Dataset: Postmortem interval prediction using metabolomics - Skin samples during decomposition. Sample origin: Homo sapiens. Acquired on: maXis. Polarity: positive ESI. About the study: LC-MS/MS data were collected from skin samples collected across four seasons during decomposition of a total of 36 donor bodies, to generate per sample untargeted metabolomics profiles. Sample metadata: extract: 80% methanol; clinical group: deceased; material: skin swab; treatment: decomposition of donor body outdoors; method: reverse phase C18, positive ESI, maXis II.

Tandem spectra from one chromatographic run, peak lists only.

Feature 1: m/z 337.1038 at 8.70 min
       m/z  intensité
    97.101          3
   128.115          2
   169.146          1
   191.108          2
   212.195          1
   239.740          1
   259.052          1
   261.219          1
   303.330          2
   308.205          1
   321.315          3
   337.104        100

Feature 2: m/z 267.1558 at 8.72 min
       m/z  intensité
   121.071          9
   209.107          5
   249.082         13
   267.152        100

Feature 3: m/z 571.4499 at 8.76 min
       m/z  intensité
    98.071          6
   103.032         12
   109.067          5
   147.115          8
   151.080          5
   154.902          5
   164.921          6
   165.088          7
   171.073          6
   172.215          6
   173.134          6
   187.136          6
   201.145          5
   236.167          5
   238.256          6
   261.112          5
   261.170          7
   283.262          7
   313.250          7
   317.172         10
   332.173          5
   365.136          6
   395.313          8
   423.348          5
   557.427          6
   568.409          5
   569.442         12
   571.456        100

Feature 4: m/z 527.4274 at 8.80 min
       m/z  intensité
    93.068          4
   183.061          5
   217.144          4
   235.121          5
   251.196          5
   260.221          6
   265.208          3
   271.167          4
   283.258          5
   319.266          3
   397.309          4
   399.320          3
   446.439          2
   456.328          2
   465.368          2
   466.373          2
   475.750          3
   499.729          4
   507.403          4
   507.453          3
   509.409          3
   510.465          2
   511.449          2
   525.269          2
   525.362          4
   525.399          8
   525.425          9
   527.430        100

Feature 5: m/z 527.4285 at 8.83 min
       m/z  intensité
   112.073         10
   169.083          8
   224.800          4
   229.196          8
   232.086          4
   243.099          8
   268.173          9
   280.225          5
   281.135          7
   287.143          7
   302.290          6
   304.989          6
   306.270          3
   321.234          7
   344.198          9
   364.366          7
   385.274          8
   396.357          8
   411.341          8
   473.132          2
   476.436          8
   492.427          5
   507.276          6
   507.361          8
   524.370         11
   525.395         21
   525.460          5
   527.427        100

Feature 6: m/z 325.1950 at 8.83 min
       m/z  intensité
    95.084          9
   133.104          9
   144.104          5
   153.094          3
   188.998          7
   227.122          4
   250.126          8
   269.133          5
   296.252          6
   323.307          3
   325.200        100

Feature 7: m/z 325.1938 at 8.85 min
       m/z  intensité
   180.107         13
   296.334         11
   325.191        100

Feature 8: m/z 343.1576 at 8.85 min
       m/z  intensité
   101.060         12
   105.036         31
   125.100         13
   163.075        100
   164.081         11
   170.030          5
   341.235          9
   341.366         11

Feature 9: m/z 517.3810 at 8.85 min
       m/z  intensité
   171.088         30
   173.086         30
   191.095         33
   194.127         30
   196.138         27
   233.105         42
   234.129         29
   235.128         96
   268.214         43
   273.869          9
   277.170         23
   457.403         30
   467.146         16
   468.259         26
   515.444         18
   517.379        100

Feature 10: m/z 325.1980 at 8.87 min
       m/z  intensité
    98.105          5
   137.127          3
   171.981          4
   212.074          3
   216.129          4
   217.151          4
   267.131          5
   269.137          2
   284.098          6
   323.262          5
   325.197        100

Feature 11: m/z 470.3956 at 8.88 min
       m/z  intensité
    93.070          7
   111.118          7
   113.064         11
   120.089          7
   149.100         10
   159.084          7
   162.983          8
   187.135          7
   191.128          7
   193.124          9
   210.187          8
   215.146          7
   257.197          8
   295.251          7
   313.247         10
   357.303          6
   373.319          8
   411.350         13
   427.304          7
   429.281          7
   429.370        100
   430.289          7
   430.367         34
   447.384         16
   467.375         10
   467.410          7
   468.411         14
   470.399         13

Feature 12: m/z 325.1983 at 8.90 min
       m/z  intensité
   186.233          8
   187.209          5
   231.117          6
   261.866          7
   287.206          5
   323.191         14
   325.200        100

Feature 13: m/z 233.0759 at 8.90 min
       m/z  intensité
   233.021          6
   233.046         13
   233.081        100
   233.126         11
   233.181         18

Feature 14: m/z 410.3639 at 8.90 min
       m/z  intensité
   146.068         24
   147.086         55
   172.137        100
   187.146         39
   192.167         45
   213.157         40
   279.205         37
   282.177         31
   285.023         39
   301.282         32
   331.313         28
   340.256         17
   368.178         30
   390.371         28
   407.176         13
   408.351         34

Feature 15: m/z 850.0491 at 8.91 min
       m/z  intensité
   212.921         25
   228.913         33
   230.105         28
   239.242         29
   247.932         34
   274.139         31
   278.176         29
   283.253         87
   287.142         26
   295.196         26
   313.233         34
   325.273         23
   338.310         28
   429.064         36
   479.263         23
   510.396         23
   552.238         23
   656.988         30
   737.520         23
   787.454         24
   807.920         97
   808.004        100
   808.955         33
   809.027         50
   829.366         26
   847.594         39
   848.489         43
   850.038         45

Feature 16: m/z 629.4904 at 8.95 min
       m/z  intensité
   117.079          6
   137.136         10
   150.105          9
   159.103          9
   164.923          8
   217.104          6
   233.152          9
   233.169          9
   275.181          6
   291.165          8
   308.295          8
   320.124          7
   325.181          8
   333.263          6
   343.137          9
   345.207         10
   387.364         11
   411.360         14
   413.356         11
   423.309          8
   424.307          9
   470.345          6
   525.298         11
   555.420          6
   609.406          6
   627.412         11
   627.482         61
   629.499        100

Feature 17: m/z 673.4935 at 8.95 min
       m/z  intensité
    99.082          8
   190.134         13
   195.111         10
   240.169         10
   252.274          7
   254.246         11
   261.205         11
   278.192          6
   279.217          7
   283.272          7
   287.189          6
   319.279         11
   320.152          7
   335.216         19
   359.244          8
   362.193          6
   365.140          8
   381.291          6
   393.274          8
   570.277          7
   617.363          9
   629.360         10
   670.489          6
   670.646         11
   671.323          9
   671.487         26
   671.594          8
   673.498        100

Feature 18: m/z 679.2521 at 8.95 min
       m/z  intensité
    87.044         16
    99.043         23
   261.110         27
   327.084         17
   333.294         16
   337.051         31
   337.081         24
   337.109         81
   338.087         28
   339.111         20
   355.310         15
   365.135        100
   366.108         20
   366.141         46
   384.147         15
   390.247         19
   395.174         15
   418.333         15
   421.269         16
   495.245         15
   602.483         23
   616.457         20
   644.419         16
   663.466         36
   664.376         16
   664.439         30
   676.483         25
   676.541         18

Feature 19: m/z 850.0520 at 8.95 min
       m/z  intensité
   159.121         21
   163.145         21
   165.167         27
   173.153         19
   195.135         22
   226.928         19
   233.147         22
   239.132         17
   279.239         19
   283.261         70
   284.181         19
   337.091         26
   361.209         19
   373.177         21
   422.325         18
   449.274         24
   462.012         26
   622.408         22
   667.559         18
   675.995         20
   690.481         17
   760.498         17
   779.462         24
   807.833         18
   807.950         31
   808.011        100
   808.961         45
   847.502         21

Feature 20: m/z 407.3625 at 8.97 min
       m/z  intensité
    95.088         13
   109.099         18
   112.117         13
   119.080         10
   120.955          9
   121.094         35
   133.097         10
   133.108         13
   144.103          8
   159.103         11
   159.126          9
   161.116          6
   161.142         13
   175.111         15
   203.146          7
   203.184         66
   204.160         16
   214.212         10
   217.198          6
   253.192          7
   257.225          8
   267.122          6
   269.212         15
   285.251         12
   311.241          9
   312.198          9
   391.307         11
   407.362        100

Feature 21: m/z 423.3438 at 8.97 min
       m/z  intensité
   119.073          9
   153.004         15
   175.112          3
   180.990         21
   203.190         11
   219.210         11
   236.989          9
   239.136          7
   293.125         14
   312.361         10
   323.174          9
   333.312         11
   349.084          9
   349.173         12
   355.994          5
   367.195         11
   377.328          8
   380.317         11
   384.395          9
   421.295         12
   421.353          8
   423.343        100

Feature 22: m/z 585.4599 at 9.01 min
       m/z  intensité
   135.078          9
   139.077         10
   159.137          9
   190.105          8
   217.159          8
   222.186          8
   231.164          8
   251.272          8
   253.102         12
   261.089          8
   283.281          9
   289.270         11
   293.248         10
   301.145          7
   317.168         10
   327.200         10
   350.222          8
   378.232          9
   397.374         25
   411.355         68
   412.363         46
   413.373          8
   529.414          7
   555.451          9
   565.441          7
   582.470          8
   583.452         48
   585.467        100

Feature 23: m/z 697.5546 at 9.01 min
       m/z  intensité
   101.095         19
   158.129         11
   175.136         15
   176.134          8
   177.123         11
   219.108          8
   233.186         10
   245.088          8
   245.106         10
   245.209         10
   258.141          9
   273.170         10
   276.191          9
   380.229          8
   389.235         19
   390.253         12
   401.349         11
   437.766          9
   438.283          9
   438.784         13
   447.314         10
   467.306         15
   579.298          9
   603.385          9
   621.390          9
   679.608          8
   695.544         34
   697.549        100

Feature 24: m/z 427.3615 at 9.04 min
       m/z  intensité
    95.087         26
   159.085         11
   160.079         16
   161.125         17
   163.153         16
   165.162         28
   173.133         13
   187.139         12
   212.151         15
   227.152         19
   249.257         13
   255.180         15
   265.260         18
   269.162         15
   269.207         13
   272.259         13
   291.203         11
   311.232         18
   361.971         12
   407.311         12
   408.311         14
   409.348        100
   410.362         22
   411.359         18
   425.269         10
   425.335         18
   425.372          5
   425.504         15

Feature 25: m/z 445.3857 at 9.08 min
       m/z  intensité
    85.105         12
   109.052         10
   109.073         11
   113.137         12
   115.078        100
   118.096         10
   161.127          8
   183.205         10
   193.091          4
   197.228         15
   203.155          7
   205.127          9
   213.219          5
   231.022          7
   255.227          8
   255.276          9
   259.016          6
   289.132          4
   313.305          9
   333.109          8
   365.250         10
   381.342         12
   407.361          7
   427.356          5
   441.663         12
   443.299         29
   443.337         34
   443.393         14

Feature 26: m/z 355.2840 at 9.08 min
       m/z  intensité
   149.112         82
   177.154         69
   267.141        100
   321.232         45
   337.302         91
   339.356         88

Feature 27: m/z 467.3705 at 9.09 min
       m/z  intensité
    76.029         69
   163.147         48
   191.179         56
   209.172         61
   277.198         54
   281.783         44
   282.256         93
   309.310        100
   359.014         37
   380.302         62
   409.373         52
   449.440         58
   461.723         24
   465.450         32

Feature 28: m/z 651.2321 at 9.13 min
       m/z  intensité
   150.130          6
   161.136          6
   163.144          6
   177.144          9
   193.127          7
   243.210          7
   247.194          8
   253.217          8
   264.249          9
   264.273          7
   265.111          7
   293.225          8
   337.106        100
   338.111         22
   339.096         11
   348.264          6
   354.262          7
   373.112          6
   411.339          7
   430.397         10
   480.410          7
   560.413          6
   562.429          6
   632.631          7
   648.477         12
   648.532          6
   649.501         18
   649.559          9

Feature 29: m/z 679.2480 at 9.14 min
       m/z  intensité
   151.083         12
   163.115         10
   177.128         12
   191.111         10
   244.108         15
   248.132         12
   259.163          9
   280.278          9
   297.165         13
   297.292          9
   308.159          9
   337.095         42
   338.064         11
   338.101         20
   365.135        100
   366.110         20
   366.135         12
   377.217          9
   386.247          9
   393.235          9
   393.288          9
   399.268         11
   540.719         11
   552.333          9
   617.451          9
   661.360         11
   677.309         12
   677.529         42

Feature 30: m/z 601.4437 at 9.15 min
       m/z  intensité
   132.062         13
   177.161         13
   188.127         19
   228.201         11
   240.157         14
   241.191         18
   243.134         15
   247.246         10
   261.111         12
   292.303         10
   311.237         11
   317.092         11
   317.175        100
   318.187         40
   319.191         22
   320.181         15
   365.127         47
   411.326         42
   411.357         64
   412.366         18
   412.394         10
   413.373         18
   423.238         12
   597.469         15
   598.489         13
   598.555         10
   599.469         47
   601.444         70

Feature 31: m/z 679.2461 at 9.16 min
       m/z  intensité
   167.101          8
   179.104          7
   187.150          8
   202.015          7
   240.110          7
   322.237          7
   324.310          7
   337.054          7
   337.105         38
   337.200          7
   338.041          7
   338.109          6
   363.262          6
   365.068          7
   365.137        100
   366.100          9
   366.140         32
   368.140          6
   379.202          7
   444.384          6
   512.376          7
   579.456          7
   603.361          7
   643.309          6
   676.490         16
   677.421          7
   677.533         30
   677.611          7

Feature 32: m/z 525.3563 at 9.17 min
       m/z  intensité
    82.986         14
    93.068         26
    95.077          8
   151.111         15
   158.141         23
   203.146         15
   225.124         10
   233.145         15
   243.130          9
   271.108         12
   277.215         13
   312.255         18
   381.281         12
   485.325         12
   487.426         14
   510.428         16
   523.389         11
   523.417         14
   525.355        100

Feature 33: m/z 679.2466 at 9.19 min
       m/z  intensité
    96.082         10
   149.132         11
   227.102          9
   233.084          9
   267.120         10
   281.262          9
   309.222         11
   317.208         12
   323.265          9
   337.104         64
   338.110         16
   365.126        100
   366.058          8
   366.131         39
   367.146         11
   370.354         10
   405.285          9
   407.304         11
   424.274          8
   437.234         10
   448.375         13
   513.467          9
   519.371         12
   524.347          9
   634.288         40
   639.896          8
   676.466         10
   677.523         30

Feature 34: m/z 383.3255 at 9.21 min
       m/z  intensité
    95.088          6
   107.088         11
   135.094          6
   151.068          6
   161.092          8
   163.114          7
   173.090          8
   176.163          2
   193.839          5
   201.162          5
   219.220          6
   225.122          4
   229.152          5
   247.199          5
   247.241         23
   248.254          6
   254.202          4
   259.246          5
   339.342          8
   363.318          2
   381.295          5
   381.357          4
   383.329        100

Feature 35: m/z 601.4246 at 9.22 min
       m/z  intensité
   151.930         11
   161.124         10
   188.129         14
   203.107          9
   231.163         11
   258.994          9
   261.061         10
   261.108         12
   268.158         10
   289.182          8
   309.174         15
   316.136          9
   317.171        100
   318.172         36
   319.183         28
   320.193          8
   329.130         10
   331.111         11
   341.309         11
   345.171         14
   365.125         21
   411.363         45
   412.347          8
   412.387          8
   543.412         10
   598.473         19
   599.419         28
   599.489         20

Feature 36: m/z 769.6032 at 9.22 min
       m/z  intensité
   111.113          3
   123.084          3
   199.009          3
   248.164          3
   257.228          4
   266.139          4
   270.214          3
   271.236          4
   284.265          9
   300.277          4
   307.251          9
   307.278          3
   321.277          4
   357.933          3
   401.222          4
   411.350          4
   425.323          4
   429.345          3
   443.331          4
   487.230          3
   487.283          4
   488.278          6
   624.556          3
   638.376          4
   733.511          4
   766.579          4
   767.605         29
   769.613        100

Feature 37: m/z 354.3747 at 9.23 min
       m/z  intensité
    93.070         30
   155.107         21
   207.056         28
   240.064          9
   354.378        100

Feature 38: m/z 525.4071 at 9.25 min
       m/z  intensité
   109.101          4
   111.083          6
   119.063          5
   177.117          5
   215.153          5
   218.193          5
   253.195          3
   295.231          2
   343.273          5
   367.320          4
   393.382          3
   451.353         11
   452.348          9
   497.986          1
   505.431          3
   507.490          2
   518.047          1
   522.278          1
   523.425         15
   523.495          5
   525.413        100

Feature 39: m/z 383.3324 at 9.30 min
       m/z  intensité
    81.072         56
   115.954         45
   123.110         67
   147.110         48
   163.153         59
   167.178         48
   173.123         46
   175.151         48
   177.162        100
   193.197         50
   215.132         48
   229.140         43
   229.175         35
   239.179         25
   285.233         47
   338.384         57
   365.345         39
   366.289         61
   367.095         33
   381.220         28
   381.343         55
   381.369         43

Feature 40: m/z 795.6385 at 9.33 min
       m/z  intensité
   122.102          3
   171.123          3
   221.122          5
   227.181          5
   227.204          3
   228.200          4
   237.119          3
   243.207          5
   253.133          3
   270.242          3
   283.207          3
   284.250          3
   309.224          3
   311.295          4
   313.243          4
   339.132          3
   361.254          3
   413.266          3
   497.321          3
   498.303          3
   539.365          3
   643.365          4
   657.481          3
   728.528          3
   787.239          3
   793.556          5
   793.607          4
   795.627        100

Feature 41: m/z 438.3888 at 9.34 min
       m/z  intensité
    86.056          7
    97.100          8
   126.132          4
   127.080          8
   151.036          3
   168.184          5
   172.081          5
   172.133         50
   172.196          4
   173.128         11
   187.151          4
   196.092          6
   239.118          6
   255.077          5
   264.143          5
   341.262          3
   435.384          5
   438.393        100

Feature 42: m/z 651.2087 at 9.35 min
       m/z  intensité
   151.115          5
   165.135          5
   213.150          4
   232.219          6
   234.187          3
   235.157          5
   255.235          3
   257.104          3
   260.237          5
   264.265          4
   294.248          4
   296.266          3
   314.266          3
   327.304          4
   334.238          4
   337.103        100
   337.240          4
   338.091         15
   338.112         13
   339.099          5
   411.330          4
   492.346          3
   599.467          3
   630.620          5
   633.583          4
   634.356          4
   634.568          6
   649.476          3

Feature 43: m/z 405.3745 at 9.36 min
       m/z  intensité
    95.088         66
   109.089         44
   164.077         66
   166.117         49
   181.124         41
   198.980         37
   209.151        100
   223.123         55
   223.158         33
   225.152         45
   269.199         71
   288.200         36
   327.304         56
   363.266         40
   387.294         28
   403.294         32

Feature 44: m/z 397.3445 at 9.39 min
       m/z  intensité
    97.100         13
   108.088          6
   109.106         10
   121.104          6
   135.110          6
   136.124          6
   157.101          2
   162.038          2
   163.112          5
   163.139          7
   175.111          9
   175.140          6
   183.111          6
   199.149          5
   200.126          6
   221.224          7
   241.177          6
   257.270          5
   261.255         12
   268.225          4
   327.261          7
   328.295          7
   337.074          4
   337.107          6
   395.358         17
   397.341        100

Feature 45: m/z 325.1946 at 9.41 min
       m/z  intensité
   122.107          7
   152.110          7
   211.063          6
   213.056          8
   323.257          5
   325.199        100

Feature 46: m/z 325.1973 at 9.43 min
       m/z  intensité
   261.872         11
   291.167          5
   325.196        100

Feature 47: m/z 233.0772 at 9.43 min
       m/z  intensité
   148.063         19
   148.468         13
   231.340         18
   233.075        100

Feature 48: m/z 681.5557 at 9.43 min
       m/z  intensité
   171.115          6
   204.141          5
   250.248          5
   255.275          5
   261.242          5
   289.250          5
   307.267          8
   308.259          5
   309.244          6
   337.106         42
   338.111          8
   363.185          4
   365.140        100
   366.076          6
   366.112         11
   366.142         28
   367.126          6
   369.355          5
   397.287          5
   400.322          6
   407.329          5
   467.316          5
   678.379          5
   678.538          7
   679.298          5
   679.535         67
   679.630          5
   681.561         67

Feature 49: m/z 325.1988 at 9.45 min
       m/z  intensité
   289.220        100
   309.206         43

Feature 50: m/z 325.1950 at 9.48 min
       m/z  intensité
   239.887         11
   267.155          4
   325.199        100

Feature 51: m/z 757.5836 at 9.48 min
       m/z  intensité
   132.102          4
   164.051          5
   184.076          4
   187.156          4
   191.141          4
   263.243          7
   316.009          4
   341.203          6
   341.226          5
   366.148          5
   395.314          4
   397.098          4
   411.327          5
   425.296          4
   445.229          9
   449.342          5
   489.147          5
   493.384          4
   605.472          4
   753.623         10
   754.475          5
   754.510          5
   754.612         18
   755.456          5
   755.513          6
   755.550         12
   755.624         14
   757.580        100
